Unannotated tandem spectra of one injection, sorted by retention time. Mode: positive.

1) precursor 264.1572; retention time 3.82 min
LARGE [> 25 %] | 264.1570
SMALL [≤ 25 %] | 82.0619; 83.0835; 232.1693; 258.0681

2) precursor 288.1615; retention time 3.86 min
LARGE [> 25 %] | 85.0285
SMALL [≤ 25 %] | 60.0815; 90.9767; 127.1121; 195.0916; 203.0700; 229.1448; 263.1334

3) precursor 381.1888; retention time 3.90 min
LARGE [> 25 %] | 381.1885
SMALL [≤ 25 %] | 59.0495; 83.9720; 114.0662; 363.2762

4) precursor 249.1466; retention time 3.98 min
LARGE [> 25 %] | 180.0623; 208.0749; 249.1466
SMALL [≤ 25 %] | 72.0944; 118.0802; 134.8932; 135.0804; 171.0572; 184.0652; 199.0695; 217.0807

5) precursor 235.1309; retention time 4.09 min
LARGE [> 25 %] | 235.1304
SMALL [≤ 25 %] | 91.9136; 102.0551; 189.0711

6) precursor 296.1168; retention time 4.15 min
LARGE [> 25 %] | 204.9336; 232.9283; 250.9391; 255.0898; 273.1002; 291.1106
SMALL [≤ 25 %] | 84.9599; 87.0248; 103.1007; 176.9387; 214.9187

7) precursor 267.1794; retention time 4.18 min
LARGE [> 25 %] | 267.1784
SMALL [≤ 25 %] | 82.9823; 83.0214; 192.9088; 207.1468; 225.1122; 249.1110

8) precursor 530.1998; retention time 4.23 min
LARGE [> 25 %] | 172.9429; 190.9534; 195.9589; 425.1305; 443.1425
SMALL [≤ 25 %] | 51.0410; 151.0033; 154.9323; 213.9690; 327.1618; 345.1749; 407.1184; 494.1558; 523.6242

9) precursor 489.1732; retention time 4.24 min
LARGE [> 25 %] | 172.9423; 190.9537; 425.1299; 443.1419
SMALL [≤ 25 %] | 56.9653; 81.0583; 90.9986; 154.9330; 195.9581; 273.9619; 327.1640; 331.2515; 345.1749; 363.1817; 379.3041; 407.1204; 466.1515

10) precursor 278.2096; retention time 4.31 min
LARGE [> 25 %] | 80.9480; 260.2007; 278.2106
SMALL [≤ 25 %] | 76.8877; 119.0391; 199.7742; 215.2684; 232.2063; 247.9240

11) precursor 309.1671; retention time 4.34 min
LARGE [> 25 %] | 309.1673
SMALL [≤ 25 %] | 158.1385; 233.2471; 303.2347

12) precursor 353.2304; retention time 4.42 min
LARGE [> 25 %] | 353.2300
SMALL [≤ 25 %] | 133.9074; 219.9875; 251.2639

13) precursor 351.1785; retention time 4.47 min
LARGE [> 25 %] | 351.1777
SMALL [≤ 25 %] | 69.0452; 91.9127; 102.9603

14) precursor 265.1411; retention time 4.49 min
LARGE [> 25 %] | 265.1411
SMALL [≤ 25 %] | 83.0799; 91.9121; 215.7635; 227.1140

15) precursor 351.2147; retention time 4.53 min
LARGE [> 25 %] | 269.1073; 287.1163; 305.1269; 351.2141
SMALL [≤ 25 %] | 111.9814

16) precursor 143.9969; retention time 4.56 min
LARGE [> 25 %] | 79.0180; 84.9598; 88.0233; 120.0235; 121.9661; 122.0192
SMALL [≤ 25 %] | 56.9653; 60.9581; 62.9294; 70.0129; 97.0076; 98.0966; 102.9702; 103.9556; 120.9807; 134.0123

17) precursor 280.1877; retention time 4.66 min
LARGE [> 25 %] | 280.1879
SMALL [≤ 25 %] | 82.9452

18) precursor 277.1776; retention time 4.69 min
LARGE [> 25 %] | 277.1772
SMALL [≤ 25 %] | 54.0636; 67.0544; 79.0546; 93.0702; 95.0491; 95.0858; 115.8812

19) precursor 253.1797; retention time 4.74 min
LARGE [> 25 %] | 81.0700; 95.0492; 95.0855; 97.0647; 235.1695; 253.1776
SMALL [≤ 25 %] | 67.0546; 69.0700; 71.0495; 79.0541; 81.1172; 81.8672; 93.0699; 100.0010; 105.0701; 107.0858; 109.1012; 111.0808; 119.0855; 121.1010; 133.1019; 159.1165

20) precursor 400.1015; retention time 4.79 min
LARGE [> 25 %] | 306.0921; 400.0994
SMALL [≤ 25 %] | 81.0708; 87.0677; 132.1141; 219.1024; 307.0953

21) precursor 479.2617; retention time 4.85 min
LARGE [> 25 %] | 479.2621
SMALL [≤ 25 %] | 77.0907; 87.0072; 263.8766; 316.2621; 373.1109

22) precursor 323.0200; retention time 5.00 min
LARGE [> 25 %] | 149.0236; 177.0546
SMALL [≤ 25 %] | 69.0449; 91.9119; 159.1415; 239.0000; 266.9589; 304.2271

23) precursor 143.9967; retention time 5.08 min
LARGE [> 25 %] | 79.0180; 84.9598; 88.0232; 121.9660; 122.0192
SMALL [≤ 25 %] | 56.9652; 60.9580; 62.9295; 70.0129; 78.9970; 97.0076; 102.9700; 103.9556; 116.9725; 120.0235; 120.9650; 120.9807

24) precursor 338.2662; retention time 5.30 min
LARGE [> 25 %] | 338.2668
SMALL [≤ 25 %] | 73.0738; 91.9124; 114.9562; 122.9365; 211.8213

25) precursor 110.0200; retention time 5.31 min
LARGE [> 25 %] | 87.0041
SMALL [≤ 25 %] | 67.0545; 72.9372; 77.9989; 81.0698; 86.0063; 88.0042; 90.9476; 96.0093

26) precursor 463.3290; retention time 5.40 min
LARGE [> 25 %] | 57.0703; 130.0893; 252.8299; 252.8968; 308.8917

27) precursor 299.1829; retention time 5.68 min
LARGE [> 25 %] | 299.1823
SMALL [≤ 25 %] | 64.7731; 68.6540; 70.5952; 75.4674; 80.8469; 98.3456; 112.0995; 138.3344

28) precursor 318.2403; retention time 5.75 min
LARGE [> 25 %] | 270.2785; 318.2405
SMALL [≤ 25 %] | 306.2549

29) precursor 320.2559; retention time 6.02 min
LARGE [> 25 %] | 320.2558
SMALL [≤ 25 %] | 80.9478; 81.0705; 180.1451; 255.7487

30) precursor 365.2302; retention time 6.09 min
LARGE [> 25 %] | 365.2289
SMALL [≤ 25 %] | 62.9823; 111.8836; 163.2030; 173.9587; 324.1248; 332.2302; 332.7386

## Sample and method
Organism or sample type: Homo sapiens
Mass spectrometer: Q Exactive
Run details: material: blood plasma; time: Visit1; extract: methanol-water (4:1); clinical group: sleep deprivation; sampling clock time: 5:20; method: C18 positive mode Q Exactive
Study: ONR Primary - Human-Plasma
Tags: GNPS, metabolomics, sleep, humans
MassIVE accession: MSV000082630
